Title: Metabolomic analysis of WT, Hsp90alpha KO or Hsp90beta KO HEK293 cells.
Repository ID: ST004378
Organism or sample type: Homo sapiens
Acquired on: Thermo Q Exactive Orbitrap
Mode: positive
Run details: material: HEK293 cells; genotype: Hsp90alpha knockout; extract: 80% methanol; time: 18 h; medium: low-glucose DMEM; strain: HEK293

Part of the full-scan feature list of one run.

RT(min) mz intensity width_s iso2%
7.67 289.040 4.2e4 14 -
7.67 352.011 4.1e4 21 -
7.67 183.061 3.7e4 62 -
7.67 179.064 3.7e4 55 -
7.67 344.138 3.3e4 30 -
7.67 186.076 3.1e4 13 -
7.67 263.998 2.9e4 9 -
7.67 102.131 2.9e4 23 -
7.69 188.054 3.6e5 13 12
7.69 254.030 1.0e5 20 -
7.69 208.075 5.7e4 52 -
7.69 270.008 5.5e4 26 -
7.69 134.081 4.8e4 11 -
7.69 204.028 3.5e4 14 -
7.69 168.123 3.3e4 55 -
7.69 217.068 3.1e4 14 -
7.71 166.072 3.4e5 21 -
7.71 276.025 3.8e4 18 -
7.74 234.015 4.2e4 21 -
7.74 314.009 3.5e4 31 -
7.74 282.026 3.1e4 11 -
7.74 384.070 2.9e4 20 -
7.76 160.133 6.8e4 13 -
7.76 239.139 4.0e4 51 -
7.76 408.197 3.5e4 18 -
7.78 203.139 1.5e5 15 -
7.80 292.992 5.9e4 14 -
7.80 206.027 4.3e4 24 -
7.80 105.074 4.0e4 28 -
7.80 100.039 3.7e4 35 -
7.80 239.048 3.7e4 14 -
7.80 238.987 3.0e4 14 -
7.82 128.953 2.2e5 14 -
7.82 252.015 1.1e5 14 -
7.82 144.102 9.5e4 19 -
7.82 236.038 7.9e4 14 -
7.82 262.981 6.2e4 14 -
7.82 179.994 5.6e4 18 -
7.82 255.025 4.6e4 14 -
7.82 180.978 3.8e4 19 -
7.82 86.024 3.1e4 23 -
7.84 222.005 3.6e5 20 -
7.84 135.003 1.7e5 20 -
7.84 224.128 1.3e5 14 -
7.84 138.013 7.3e4 18 -
7.86 184.003 3.3e4 19 -
7.88 201.087 2.9e4 10 -
7.90 182.032 1.9e5 176 -
7.90 217.118 1.9e5 16 -
7.90 225.029 8.8e4 20 -
7.90 309.137 5.4e4 27 -
7.90 195.034 5.2e4 10 -
7.90 320.039 4.1e4 9 -
7.90 216.123 3.7e4 14 -
7.90 162.112 3.1e4 11 -
7.92 228.098 2.7e5 9 -
7.92 103.087 1.8e5 107 -
7.92 192.024 1.5e5 10 -
7.92 262.091 1.2e5 17 -
7.92 263.085 9.9e4 10 -
7.92 142.948 7.4e4 34 -
7.92 158.081 6.1e4 11 -
7.92 157.061 4.1e4 10 -
7.92 202.042 3.3e4 6 -
7.92 346.110 2.9e4 6 -
7.95 279.062 1.8e5 9 -
7.95 240.109 1.1e5 15 -
7.95 377.097 4.4e4 6 -
7.95 344.112 4.2e4 6 -
7.95 231.108 4.0e4 12 -
7.95 355.114 4.0e4 6 -
7.95 176.092 3.0e4 20 -
7.97 314.138 3.6e5 10 -
7.97 162.050 3.6e5 10 -
7.97 257.080 2.7e5 10 -
7.97 241.103 2.0e5 11 -
7.97 336.120 1.4e5 7 -
7.97 374.213 1.0e5 7 -
7.97 194.117 8.5e4 198 -
7.97 238.086 6.0e4 10 -
7.97 273.112 4.2e4 5 -
7.97 396.195 4.1e4 5 -
7.97 216.054 3.6e4 9 -
7.97 320.143 3.2e4 5 -
7.97 282.037 3.2e4 7 -
7.97 243.101 2.9e4 7 -
7.99 118.089 3.0e5 13 -
7.99 119.080 1.9e5 5 -
7.99 333.133 1.2e5 10 -
7.99 317.155 8.8e4 7 -
7.99 394.180 8.4e4 6 -
7.99 410.157 6.9e4 7 -
7.99 334.104 6.6e4 9 -
7.99 353.099 6.3e4 9 -
7.99 390.191 5.7e4 6 -
7.99 298.161 5.3e4 7 -
7.99 299.095 5.1e4 5 -
7.99 601.334 3.9e4 21 -
7.99 279.112 3.7e4 7 -
8.01 372.197 1.4e5 10 -
